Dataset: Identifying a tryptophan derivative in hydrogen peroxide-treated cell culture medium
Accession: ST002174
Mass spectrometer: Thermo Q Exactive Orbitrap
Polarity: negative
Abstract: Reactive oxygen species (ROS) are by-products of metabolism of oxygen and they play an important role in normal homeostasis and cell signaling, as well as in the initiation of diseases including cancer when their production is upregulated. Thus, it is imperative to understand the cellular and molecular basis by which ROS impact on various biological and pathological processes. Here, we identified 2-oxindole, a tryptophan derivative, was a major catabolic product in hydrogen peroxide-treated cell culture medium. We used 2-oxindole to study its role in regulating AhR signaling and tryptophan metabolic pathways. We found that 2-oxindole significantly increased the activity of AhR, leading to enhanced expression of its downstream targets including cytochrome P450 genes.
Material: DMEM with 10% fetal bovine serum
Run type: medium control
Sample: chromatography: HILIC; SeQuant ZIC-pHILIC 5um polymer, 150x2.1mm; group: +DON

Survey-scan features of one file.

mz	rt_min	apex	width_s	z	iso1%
187.097	10.86	6.4e4	26	-	-
303.125	10.86	6.3e4	8	-	-
181.019	10.86	6.2e4	8	-	-
131.045	10.86	6.1e4	12	-	-
329.923	10.86	5.9e4	8	-	-
213.970	10.86	5.8e4	8	-	-
92.959	10.86	5.4e4	14	-	-
276.931	10.86	5.4e4	6	-	-
306.100	10.86	5.4e4	8	-	-
247.040	10.86	5.1e4	11	-	-
311.912	10.86	5.0e4	8	-	-
229.948	10.86	4.5e4	8	-	-
94.779	10.86	3.8e4	9	-	-
72.992	10.86	3.7e4	38	-	-
205.052	10.86	3.7e4	32	-	-
336.898	10.86	3.6e4	9	-	-
540.055	10.86	3.4e4	13	-	-
94.201	10.86	3.2e4	8	-	-
146.053	10.86	3.1e4	25	-	-
279.346	10.86	2.9e4	11	-	-
364.889	10.86	2.7e4	9	-	-
164.835	10.86	2.5e4	14	-	-
361.008	10.88	1.5e5	8	-	-
219.034	10.88	1.5e5	25	-	-
258.982	10.88	1.1e5	15	-	-
318.010	10.88	9.4e4	11	-	-
164.979	10.88	9.1e4	11	-	-
152.871	10.88	7.8e4	14	-	-
108.936	10.88	7.4e4	12	-	-
282.034	10.88	7.3e4	8	-	-
214.861	10.88	6.1e4	11	-	-
158.081	10.88	5.8e4	23	-	-
215.204	10.88	5.4e4	13	-	-
96.917	10.88	5.2e4	6	-	-
287.912	10.88	5.1e4	8	-	-
270.065	10.88	4.4e4	12	-	-
360.011	10.88	3.7e4	8	-	-
170.791	10.88	3.6e4	11	-	-
138.030	10.88	2.9e4	17	-	-
69.008	10.88	2.1e4	16	-	-
